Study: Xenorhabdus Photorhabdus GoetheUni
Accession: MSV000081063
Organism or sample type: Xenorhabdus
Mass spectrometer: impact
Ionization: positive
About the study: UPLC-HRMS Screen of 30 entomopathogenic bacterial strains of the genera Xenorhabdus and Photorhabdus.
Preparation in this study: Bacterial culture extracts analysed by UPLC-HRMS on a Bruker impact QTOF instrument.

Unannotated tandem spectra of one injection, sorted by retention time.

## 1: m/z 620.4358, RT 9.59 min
{"peak_mz": [101.057, 102.065, 103.073, 109.073, 114.089, 124.078, 129.089, 131.087, 133.083, 140.105, 142.085, 143.086, 147.101, 151.086, 153.102, 154.086, 160.110, 168.101, 177.111, 196.135, 213.160, 221.138, 281.186, 326.243, 374.242, 394.269, 488.328, 617.367],
 "intensity": [25, 31, 23, 19, 56, 19, 25, 33, 100, 31, 60, 17, 57, 31, 24, 40, 17, 48, 51, 22, 36, 19, 50, 48, 20, 27, 18, 20]}

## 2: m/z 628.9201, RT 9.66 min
{"peak_mz": [101.058, 102.066, 103.074, 109.073, 114.090, 131.087, 133.084, 138.056, 142.085, 147.101, 154.086, 159.091, 164.090, 168.104, 177.112, 191.127, 213.158, 227.173, 230.113, 253.154, 300.172, 326.241, 340.257, 399.243, 413.253, 453.345, 624.866, 626.405],
 "intensity": [20, 30, 38, 43, 64, 23, 77, 24, 100, 26, 45, 26, 17, 22, 28, 19, 27, 24, 20, 18, 37, 50, 23, 18, 19, 22, 27, 20]}

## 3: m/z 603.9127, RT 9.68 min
{"peak_mz": [142.085, 154.085, 196.133, 218.151, 232.149, 241.154, 251.176, 269.185, 288.691, 289.194, 289.695, 369.233, 369.735, 370.236, 392.217, 422.781, 423.282, 425.775, 426.277, 426.779, 469.825, 470.327, 503.323, 503.824, 504.325, 559.864, 560.367, 603.915],
 "intensity": [19, 12, 8, 8, 49, 7, 9, 9, 100, 29, 10, 79, 33, 9, 10, 24, 13, 56, 29, 7, 23, 14, 44, 22, 9, 20, 12, 11]}

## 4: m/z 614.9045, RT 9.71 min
{"peak_mz": [114.090, 122.059, 142.085, 154.085, 185.164, 213.161, 227.176, 269.187, 283.202, 284.204, 320.688, 326.243, 327.246, 340.258, 377.232, 377.733, 388.259, 413.793, 433.772, 434.273, 439.327, 440.331, 501.345, 514.314, 514.814, 552.411, 570.857, 614.903],
 "intensity": [12, 9, 63, 88, 8, 12, 14, 8, 47, 11, 12, 100, 20, 12, 19, 9, 14, 9, 26, 14, 39, 8, 8, 22, 16, 20, 15, 10]}

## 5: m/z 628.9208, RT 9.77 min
{"peak_mz": [124.079, 131.088, 133.084, 134.095, 138.095, 142.085, 147.100, 154.085, 155.087, 177.112, 190.085, 191.129, 233.165, 255.170, 261.158, 269.186, 270.187, 326.243, 374.243, 375.246, 376.252, 388.259, 437.794, 487.327, 488.329, 501.345, 600.411, 628.924],
 "intensity": [14, 11, 24, 21, 10, 76, 10, 100, 13, 13, 11, 12, 13, 13, 10, 93, 15, 10, 93, 26, 11, 19, 21, 38, 10, 11, 26, 13]}

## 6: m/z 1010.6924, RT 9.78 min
{"peak_mz": [140.105, 168.102, 169.104, 196.132, 267.169, 281.186, 282.189, 295.200, 380.254, 381.258, 394.270, 395.273, 493.339, 494.341, 507.354, 508.355, 606.421, 607.424, 719.504, 720.507],
 "intensity": [7, 52, 5, 14, 7, 100, 14, 4, 79, 14, 33, 9, 60, 18, 29, 7, 19, 7, 14, 5]}

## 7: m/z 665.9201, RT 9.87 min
{"peak_mz": [114.090, 122.058, 140.105, 142.085, 154.085, 155.089, 168.103, 185.165, 196.134, 213.159, 227.175, 239.139, 255.171, 269.186, 270.188, 310.212, 326.243, 327.247, 338.207, 340.259, 413.797, 439.327, 440.331, 470.337, 470.837, 501.343, 552.412, 553.415],
 "intensity": [9, 6, 6, 36, 58, 7, 11, 6, 9, 15, 6, 13, 10, 38, 9, 7, 100, 27, 17, 19, 6, 33, 10, 6, 6, 10, 13, 5]}

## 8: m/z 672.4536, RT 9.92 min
{"peak_mz": [114.091, 133.085, 140.108, 142.084, 168.101, 211.144, 213.160, 239.138, 253.154, 310.212, 326.243, 327.248, 338.207, 339.211, 439.330, 451.292, 608.377, 609.381, 630.360, 631.364, 661.904, 662.405, 669.889, 670.348, 670.391],
 "intensity": [6, 4, 3, 17, 12, 4, 8, 17, 5, 7, 29, 6, 15, 4, 5, 4, 61, 17, 100, 25, 10, 8, 12, 4, 8]}

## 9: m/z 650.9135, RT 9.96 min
{"peak_mz": [138.090, 140.105, 142.086, 166.086, 168.102, 215.139, 237.124, 238.128, 239.138, 240.144, 286.176, 296.196, 308.197, 310.211, 311.215, 312.193, 324.192, 326.243, 336.192, 337.195, 338.207, 339.210, 357.213, 449.273, 450.278, 451.290, 452.295, 650.913],
 "intensity": [34, 17, 7, 45, 60, 10, 82, 11, 100, 12, 8, 9, 31, 35, 7, 7, 11, 8, 91, 16, 78, 16, 7, 32, 7, 30, 9, 43]}

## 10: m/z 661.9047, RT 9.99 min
{"peak_mz": [133.085, 138.090, 140.105, 142.085, 154.086, 166.086, 168.101, 213.159, 237.123, 238.126, 239.139, 240.142, 308.194, 310.212, 326.242, 336.192, 337.193, 338.208, 339.211, 449.275, 451.292, 608.376, 624.872, 635.363, 635.862, 650.912, 651.415, 661.905],
 "intensity": [14, 35, 25, 24, 27, 60, 75, 16, 100, 25, 100, 21, 38, 29, 38, 98, 26, 90, 16, 27, 29, 19, 14, 26, 20, 19, 21, 34]}

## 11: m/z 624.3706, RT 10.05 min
{"peak_mz": [114.090, 133.086, 142.085, 143.087, 168.102, 213.158, 241.155, 242.157, 326.243, 354.238, 355.242, 436.763, 467.323, 493.308, 493.808, 494.307, 542.843, 543.341, 571.835, 574.835, 613.382, 613.882, 614.387, 621.363, 621.864, 622.366, 622.868, 624.372],
 "intensity": [2, 3, 9, 2, 3, 3, 30, 4, 4, 22, 5, 3, 2, 11, 6, 3, 12, 6, 2, 3, 14, 16, 3, 43, 24, 13, 3, 100]}

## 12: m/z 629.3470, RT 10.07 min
{"peak_mz": [109.074, 124.077, 133.086, 142.086, 153.099, 168.102, 177.112, 191.128, 215.135, 241.156, 281.184, 286.176, 306.236, 326.249, 338.675, 339.182, 352.680, 403.227, 439.258, 452.248, 473.776, 575.342, 606.848, 624.874, 625.375, 625.873, 626.377, 629.351],
 "intensity": [4, 5, 13, 8, 4, 4, 8, 9, 9, 11, 7, 4, 5, 5, 4, 11, 5, 4, 4, 7, 4, 4, 4, 50, 63, 16, 7, 100]}

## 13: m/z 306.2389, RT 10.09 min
{"peak_mz": [95.083, 105.067, 106.071, 111.113, 112.968, 113.904, 115.092, 123.088, 140.067, 141.073, 147.900, 151.096, 174.903, 185.118, 188.055, 189.163, 202.912, 212.236, 213.241, 213.266, 215.247, 218.992, 222.015, 224.057, 231.172, 289.253, 304.299, 306.243],
 "intensity": [13, 7, 11, 10, 12, 9, 7, 12, 15, 9, 8, 10, 7, 9, 8, 8, 10, 45, 23, 7, 9, 8, 10, 10, 14, 8, 100, 87]}

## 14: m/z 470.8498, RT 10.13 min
{"peak_mz": [98.093, 114.090, 131.120, 147.071, 154.159, 163.138, 177.135, 185.079, 211.181, 227.172, 233.176, 239.175, 289.717, 290.220, 290.722, 326.277, 352.261, 353.262, 370.258, 370.759, 371.263, 381.777, 382.785, 388.291, 426.800, 427.305, 427.805, 465.354],
 "intensity": [5, 23, 4, 6, 8, 27, 9, 4, 5, 5, 100, 5, 99, 50, 12, 4, 14, 11, 47, 18, 10, 5, 4, 4, 19, 12, 8, 4]}

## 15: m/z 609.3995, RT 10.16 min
{"peak_mz": [114.090, 142.086, 154.087, 168.102, 213.158, 241.154, 242.158, 268.171, 281.187, 286.177, 296.198, 326.244, 354.239, 355.243, 357.214, 439.808, 456.286, 467.323, 475.327, 480.314, 482.313, 489.322, 489.828, 538.860, 539.359, 539.863, 569.365, 609.393],
 "intensity": [9, 15, 4, 10, 9, 100, 9, 4, 11, 15, 4, 22, 66, 16, 9, 4, 8, 12, 5, 4, 5, 15, 4, 31, 13, 7, 9, 14]}

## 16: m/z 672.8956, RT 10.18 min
{"peak_mz": [140.106, 142.085, 154.085, 168.103, 239.139, 240.142, 283.201, 310.212, 326.243, 327.247, 338.207, 340.258, 377.231, 377.732, 433.774, 434.274, 439.327, 451.291, 490.312, 490.815, 570.856, 571.355, 627.392, 662.407, 669.892, 670.393, 670.891, 672.898],
 "intensity": [5, 9, 11, 8, 17, 3, 6, 6, 22, 3, 12, 4, 6, 5, 9, 5, 5, 5, 7, 6, 4, 4, 4, 5, 10, 9, 3, 100]}

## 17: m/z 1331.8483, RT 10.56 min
{"peak_mz": [168.101, 239.139, 286.172, 310.212, 338.208, 339.208, 358.214, 451.291, 452.292, 564.377, 569.366, 668.434, 669.439, 679.910, 733.462, 746.483, 751.472, 752.474, 753.464, 864.557, 865.561, 977.635, 978.632, 1076.716, 1314.826, 1315.828, 1316.832, 1317.836],
 "intensity": [10, 20, 15, 26, 84, 18, 10, 96, 25, 50, 31, 34, 14, 12, 15, 13, 100, 50, 14, 32, 19, 18, 16, 10, 81, 68, 25, 12]}

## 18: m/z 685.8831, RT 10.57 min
{"peak_mz": [140.106, 152.071, 154.085, 168.101, 169.106, 169.135, 211.141, 239.139, 281.187, 310.213, 326.242, 386.704, 387.209, 387.704, 388.207, 388.711, 389.210, 389.707, 400.698, 493.284, 529.802, 559.810, 605.425, 623.282, 680.916, 681.409, 681.907, 685.888],
 "intensity": [53, 11, 16, 93, 24, 12, 11, 75, 14, 24, 15, 42, 32, 31, 15, 11, 16, 10, 11, 11, 14, 11, 23, 14, 16, 46, 23, 100]}

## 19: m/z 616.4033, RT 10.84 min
{"peak_mz": [114.091, 129.109, 141.102, 142.083, 143.116, 156.101, 169.097, 185.165, 199.143, 213.159, 227.175, 241.155, 242.161, 255.171, 256.177, 286.176, 296.196, 300.192, 354.239, 357.213, 368.255, 371.232, 395.269, 496.332, 538.839, 541.460, 542.460, 577.481],
 "intensity": [23, 13, 14, 22, 21, 43, 30, 19, 16, 46, 15, 67, 14, 100, 21, 17, 27, 17, 42, 15, 29, 14, 13, 22, 14, 25, 15, 16]}

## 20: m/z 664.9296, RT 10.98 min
{"peak_mz": [140.105, 155.098, 168.102, 182.119, 211.145, 239.139, 239.182, 240.140, 243.941, 253.154, 281.188, 286.174, 308.258, 310.211, 324.230, 326.242, 338.208, 339.210, 352.223, 451.294, 452.290, 465.308, 564.374, 579.874, 657.927, 658.427, 658.934, 664.930],
 "intensity": [27, 5, 49, 10, 11, 82, 6, 11, 8, 9, 10, 6, 10, 45, 6, 9, 100, 15, 29, 28, 6, 7, 5, 5, 9, 16, 6, 22]}

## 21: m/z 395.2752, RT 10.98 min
{"peak_mz": [97.100, 106.947, 107.964, 116.068, 119.114, 140.104, 141.113, 142.075, 145.122, 149.023, 149.078, 157.083, 157.101, 158.099, 166.072, 173.013, 184.885, 218.894, 218.928, 227.200, 241.067, 242.091, 250.250, 259.836, 358.233, 363.257, 388.313, 395.276],
 "intensity": [5, 5, 12, 7, 6, 8, 5, 5, 6, 13, 5, 11, 5, 7, 6, 5, 6, 6, 6, 8, 7, 6, 6, 6, 7, 6, 6, 100]}

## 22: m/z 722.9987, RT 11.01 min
{"peak_mz": [114.090, 133.084, 142.085, 143.086, 154.086, 162.091, 185.164, 190.086, 196.132, 213.159, 227.176, 228.178, 303.170, 304.175, 326.244, 327.248, 328.252, 361.234, 388.259, 389.265, 439.328, 501.343, 589.415, 679.909],
 "intensity": [47, 6, 81, 10, 4, 9, 13, 10, 7, 23, 10, 3, 10, 4, 100, 31, 4, 4, 13, 5, 15, 7, 4, 4]}

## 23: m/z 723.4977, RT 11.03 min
{"peak_mz": [114.089, 142.085, 143.089, 154.085, 185.165, 213.159, 227.174, 269.187, 303.170, 326.244, 327.246, 388.258, 439.328, 440.331, 501.342, 588.908, 589.412],
 "intensity": [13, 44, 3, 3, 5, 15, 6, 6, 6, 100, 19, 6, 21, 4, 3, 6, 5]}

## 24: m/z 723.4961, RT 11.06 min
{"peak_mz": [114.090, 142.085, 143.088, 154.086, 162.092, 185.164, 190.086, 196.133, 213.159, 214.162, 227.174, 255.170, 269.186, 275.177, 303.170, 326.243, 327.247, 328.247, 388.260, 389.262, 439.327, 440.329, 501.342, 625.406],
 "intensity": [36, 76, 6, 7, 6, 11, 9, 7, 22, 5, 9, 3, 4, 3, 15, 100, 17, 4, 9, 3, 12, 4, 4, 4]}

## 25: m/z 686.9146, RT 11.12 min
{"peak_mz": [114.089, 140.106, 142.085, 152.071, 154.123, 168.102, 227.176, 239.136, 310.212, 326.240, 338.210, 339.210, 352.230, 385.168, 444.771, 451.285, 547.469, 548.479, 627.862, 630.367, 675.915, 676.421, 683.436, 683.903, 684.407, 684.913, 685.400, 686.914],
 "intensity": [1, 3, 2, 1, 1, 4, 1, 6, 2, 2, 5, 2, 1, 1, 1, 1, 6, 2, 1, 2, 4, 1, 1, 12, 8, 4, 3, 100]}

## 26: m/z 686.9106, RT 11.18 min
{"peak_mz": [114.089, 133.083, 140.108, 142.084, 168.102, 177.112, 226.952, 239.139, 245.111, 253.155, 267.169, 311.213, 325.234, 338.205, 339.213, 352.223, 386.188, 503.304, 547.469, 548.476, 630.372, 675.923, 676.424, 676.926, 683.907, 684.408, 684.911, 686.914],
 "intensity": [1, 2, 2, 1, 2, 1, 2, 5, 1, 3, 1, 2, 1, 4, 1, 2, 1, 1, 3, 3, 2, 4, 1, 2, 12, 6, 5, 100]}

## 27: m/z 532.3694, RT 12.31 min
{"peak_mz": [161.045, 175.084, 176.068, 193.098, 194.078, 195.084, 259.142, 260.144, 276.144, 277.148, 291.167, 292.169, 385.245, 386.252, 391.293, 392.299, 416.288, 417.291, 435.282, 500.345, 532.371],
 "intensity": [2, 5, 9, 1, 20, 2, 26, 4, 6, 1, 30, 5, 4, 1, 7, 1, 14, 4, 3, 1, 100]}

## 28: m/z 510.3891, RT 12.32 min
{"peak_mz": [122.058, 154.085, 155.088, 165.066, 269.185, 363.263],
 "intensity": [14, 100, 8, 3, 10, 7]}

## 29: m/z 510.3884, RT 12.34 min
{"peak_mz": [122.059, 154.085, 155.088, 165.065, 269.185, 363.264],
 "intensity": [16, 100, 8, 4, 11, 7]}

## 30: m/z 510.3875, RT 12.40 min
{"peak_mz": [104.039, 107.964, 112.027, 117.067, 122.058, 138.053, 140.063, 142.085, 154.084, 155.090, 207.071, 223.042, 223.154, 231.145, 239.236, 269.185, 271.192, 275.226, 297.222, 342.268, 342.766, 343.269, 350.258, 350.757, 363.273, 364.318, 371.264, 372.263],
 "intensity": [5, 10, 14, 4, 38, 6, 5, 5, 100, 7, 5, 4, 14, 21, 4, 19, 4, 6, 4, 15, 11, 13, 26, 4, 4, 7, 8, 8]}

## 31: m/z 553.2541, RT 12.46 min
{"peak_mz": [119.084, 120.087, 133.064, 134.067, 135.079, 263.127, 264.130, 419.183, 532.276, 553.255],
 "intensity": [50, 21, 6, 2, 2, 4, 5, 4, 2, 100]}

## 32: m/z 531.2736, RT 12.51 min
{"peak_mz": [119.084, 120.087, 133.064, 135.079, 263.128],
 "intensity": [100, 11, 13, 3, 8]}

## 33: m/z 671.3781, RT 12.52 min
{"peak_mz": [98.070, 112.085, 119.084, 133.085, 141.112, 142.114, 267.122, 323.185, 324.188, 415.174, 433.187, 471.238, 489.249, 527.299, 531.272, 532.278, 545.311],
 "intensity": [5, 22, 18, 7, 100, 4, 19, 19, 3, 6, 7, 4, 8, 7, 15, 5, 5]}

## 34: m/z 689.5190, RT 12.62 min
{"peak_mz": [226.951, 239.236, 313.273, 331.283, 353.266, 354.269, 355.272, 356.274, 358.245, 359.244, 359.746, 360.243, 360.744, 479.250, 524.383, 524.884, 525.383],
 "intensity": [3, 9, 9, 3, 68, 100, 57, 9, 3, 27, 13, 14, 5, 4, 9, 5, 6]}

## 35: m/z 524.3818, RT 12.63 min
{"peak_mz": [95.084, 109.099, 123.115, 154.085, 233.033, 239.236, 240.129, 240.240, 241.022, 241.128, 313.272, 314.275, 315.281, 327.201, 358.244, 359.244, 359.746, 360.242, 360.743, 361.243, 387.204, 405.215, 407.208, 461.239, 479.249, 480.258, 481.248, 524.375],
 "intensity": [5, 10, 8, 6, 5, 40, 17, 6, 6, 6, 56, 6, 5, 11, 8, 100, 32, 40, 21, 12, 15, 12, 10, 8, 19, 5, 6, 9]}

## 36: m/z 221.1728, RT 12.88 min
{"peak_mz": [95.083, 95.093, 96.935, 97.947, 99.966, 103.050, 103.982, 105.078, 107.082, 112.931, 114.946, 116.907, 116.952, 117.018, 121.062, 123.104, 124.941, 126.979, 127.973, 132.958, 138.969, 139.007, 139.086, 141.939, 147.120, 155.975, 162.979, 165.054],
 "intensity": [18, 20, 100, 15, 15, 15, 17, 13, 17, 14, 35, 17, 16, 17, 16, 14, 25, 13, 17, 16, 24, 20, 13, 25, 18, 16, 22, 14]}

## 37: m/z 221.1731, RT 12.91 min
{"peak_mz": [96.935, 97.098, 102.946, 103.953, 105.068, 106.043, 109.967, 111.080, 114.945, 115.946, 115.966, 117.993, 124.942, 128.952, 133.965, 136.968, 137.082, 137.963, 141.934, 141.954, 142.936, 155.974, 160.943, 163.150, 165.122, 169.941, 191.152, 209.039],
 "intensity": [100, 21, 15, 32, 19, 13, 13, 13, 46, 16, 18, 18, 18, 19, 24, 29, 23, 79, 34, 21, 14, 41, 35, 18, 21, 21, 30, 17]}

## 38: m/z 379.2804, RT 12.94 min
{"peak_mz": [95.084, 96.085, 97.098, 106.950, 107.965, 108.947, 109.100, 112.085, 118.085, 120.076, 135.114, 141.114, 142.114, 149.130, 158.965, 165.068, 175.045, 184.890, 197.971, 218.900, 220.907, 227.905, 252.877, 266.722, 313.210, 316.843, 338.777, 379.280],
 "intensity": [14, 3, 8, 9, 9, 4, 11, 7, 100, 4, 4, 15, 5, 5, 8, 3, 3, 4, 3, 5, 3, 3, 5, 4, 5, 6, 4, 28]}

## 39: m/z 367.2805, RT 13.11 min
{"peak_mz": [95.087, 96.089, 96.102, 97.100, 103.074, 121.086, 123.940, 129.986, 132.100, 149.042, 157.084, 158.963, 159.117, 164.874, 170.197, 175.111, 184.890, 195.121, 210.879, 212.238, 238.890, 261.009, 262.890, 295.854, 326.234, 333.265, 365.135, 367.283],
 "intensity": [8, 12, 7, 8, 8, 6, 10, 8, 73, 6, 7, 14, 10, 7, 6, 6, 9, 7, 7, 6, 12, 6, 7, 11, 8, 11, 7, 100]}

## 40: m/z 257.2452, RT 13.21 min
{"peak_mz": [95.083, 96.090, 97.063, 108.974, 111.079, 112.038, 112.118, 112.991, 117.957, 118.085, 123.043, 124.968, 125.093, 129.070, 132.105, 135.113, 139.110, 149.130, 153.037, 153.124, 181.161, 197.879, 205.040, 214.041, 223.049, 255.195, 255.251, 257.243],
 "intensity": [54, 32, 100, 19, 24, 25, 23, 20, 19, 38, 26, 25, 31, 33, 32, 67, 47, 26, 21, 26, 22, 21, 21, 29, 25, 24, 26, 28]}

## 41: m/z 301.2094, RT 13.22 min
{"peak_mz": [95.084, 96.086, 97.100, 101.060, 103.074, 105.069, 109.097, 113.058, 117.091, 118.065, 120.045, 126.103, 126.131, 133.087, 140.066, 146.121, 177.112, 184.887, 219.179, 220.080, 221.093, 238.231, 239.236, 239.868, 257.245, 268.301, 298.349, 301.213],
 "intensity": [50, 31, 65, 31, 37, 52, 35, 37, 38, 24, 31, 26, 28, 26, 29, 29, 28, 58, 35, 44, 26, 27, 27, 27, 100, 26, 82, 71]}

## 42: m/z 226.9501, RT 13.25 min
{"peak_mz": [96.935, 97.943, 98.936, 99.968, 107.071, 108.964, 109.967, 114.947, 115.953, 116.971, 118.966, 119.046, 126.954, 126.971, 132.041, 134.092, 137.962, 139.960, 140.932, 141.933, 153.962, 155.975, 156.974, 158.085, 159.946, 164.977, 168.951, 179.086],
 "intensity": [100, 26, 13, 20, 10, 11, 16, 14, 15, 27, 15, 17, 11, 12, 12, 13, 35, 16, 11, 31, 11, 15, 14, 12, 21, 11, 41, 10]}

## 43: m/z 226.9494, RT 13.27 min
{"peak_mz": [96.936, 97.944, 110.938, 113.939, 114.945, 115.951, 116.955, 116.971, 118.064, 119.051, 120.058, 124.083, 124.967, 126.965, 127.975, 128.957, 137.963, 138.964, 140.926, 140.968, 141.935, 144.081, 153.955, 154.955, 155.973, 165.054, 183.099, 200.971],
 "intensity": [100, 52, 14, 34, 22, 11, 10, 20, 18, 13, 12, 13, 12, 30, 26, 14, 81, 15, 11, 11, 55, 12, 12, 11, 21, 22, 11, 13]}

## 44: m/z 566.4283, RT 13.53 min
{"peak_mz": [99.080, 101.095, 133.085, 142.086, 154.084, 158.965, 209.078, 213.073, 226.951, 227.952, 254.143, 255.150, 294.941, 298.311, 309.276, 362.925, 371.227, 381.299, 387.274, 387.780, 388.275, 388.776, 415.226, 430.910, 507.288, 514.343, 522.195, 564.431],
 "intensity": [5, 4, 8, 4, 9, 29, 4, 4, 100, 7, 10, 5, 7, 4, 4, 34, 9, 7, 24, 12, 11, 19, 4, 15, 9, 4, 5, 5]}

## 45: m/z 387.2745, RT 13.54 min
{"peak_mz": [99.114, 106.949, 110.099, 111.119, 112.086, 120.999, 184.889, 195.126, 197.195, 198.154, 219.183, 241.021, 242.028, 249.919, 252.259, 252.880, 252.998, 287.193, 292.227, 320.858, 341.302, 345.203, 359.207, 368.390, 369.390, 371.222, 385.291, 387.270],
 "intensity": [30, 18, 20, 15, 18, 19, 53, 13, 13, 14, 13, 28, 20, 32, 14, 34, 19, 17, 13, 16, 25, 13, 16, 93, 15, 17, 100, 23]}

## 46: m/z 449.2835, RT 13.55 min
{"peak_mz": [106.949, 107.965, 128.953, 129.988, 133.083, 158.964, 158.996, 175.955, 184.889, 184.950, 226.950, 239.150, 240.078, 242.925, 243.937, 244.841, 249.914, 309.892, 315.193, 326.231, 334.856, 381.297, 413.817, 414.325, 445.281, 445.335, 447.048, 447.286],
 "intensity": [32, 74, 41, 21, 24, 37, 20, 22, 35, 25, 56, 52, 17, 17, 32, 23, 25, 20, 25, 21, 16, 100, 17, 18, 17, 19, 19, 17]}

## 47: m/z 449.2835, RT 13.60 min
{"peak_mz": [103.073, 107.962, 122.059, 133.084, 151.087, 177.112, 193.121, 210.121, 239.143, 252.110, 283.264, 329.243, 333.184, 371.265, 381.297, 382.301, 383.302, 403.275, 426.239],
 "intensity": [3, 3, 3, 4, 3, 5, 4, 3, 3, 3, 3, 8, 3, 3, 100, 32, 4, 3, 4]}

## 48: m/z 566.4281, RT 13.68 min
{"peak_mz": [97.099, 109.099, 133.085, 211.141, 226.951, 241.023, 255.140, 267.267, 341.205, 341.304, 343.186, 360.318, 371.229, 387.275, 387.777, 388.275, 388.310, 388.774, 389.274, 415.236, 416.239, 417.233, 433.245, 468.852, 507.281, 508.286, 563.406, 566.423],
 "intensity": [9, 7, 6, 5, 6, 6, 18, 30, 5, 28, 6, 6, 11, 100, 44, 47, 5, 27, 9, 9, 5, 7, 10, 5, 15, 7, 6, 8]}

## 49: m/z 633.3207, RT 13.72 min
{"peak_mz": [97.061, 106.950, 111.044, 119.084, 120.088, 144.070, 158.965, 159.968, 168.105, 201.130, 206.113, 207.036, 220.129, 226.951, 233.981, 271.150, 284.264, 298.911, 362.932, 364.946, 381.302, 387.278, 430.906, 452.860, 580.327, 614.336, 631.482, 633.324],
 "intensity": [11, 10, 10, 38, 11, 9, 33, 12, 10, 9, 11, 10, 11, 100, 10, 10, 10, 13, 19, 10, 9, 9, 10, 12, 9, 9, 25, 61]}

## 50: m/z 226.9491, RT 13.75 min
{"peak_mz": [96.935, 97.943, 108.960, 109.969, 118.939, 119.085, 119.976, 121.062, 124.941, 125.951, 126.091, 126.965, 127.974, 128.936, 130.063, 137.964, 138.971, 139.073, 141.934, 150.930, 155.117, 156.979, 159.948, 165.051, 167.967, 169.944, 177.956, 181.089],
 "intensity": [100, 37, 18, 21, 18, 19, 23, 20, 31, 32, 17, 39, 19, 17, 29, 82, 17, 20, 25, 21, 19, 34, 38, 22, 22, 18, 25, 17]}

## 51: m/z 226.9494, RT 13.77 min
{"peak_mz": [96.936, 97.931, 97.942, 101.955, 105.042, 114.091, 114.946, 116.003, 116.970, 118.966, 119.050, 119.975, 121.062, 124.945, 125.951, 126.966, 127.976, 128.962, 130.940, 133.971, 137.963, 138.959, 138.975, 141.936, 155.969, 156.976, 182.084, 224.126],
 "intensity": [99, 13, 18, 15, 12, 31, 64, 16, 17, 18, 14, 13, 18, 20, 25, 18, 29, 14, 15, 14, 100, 15, 13, 20, 24, 14, 17, 13]}
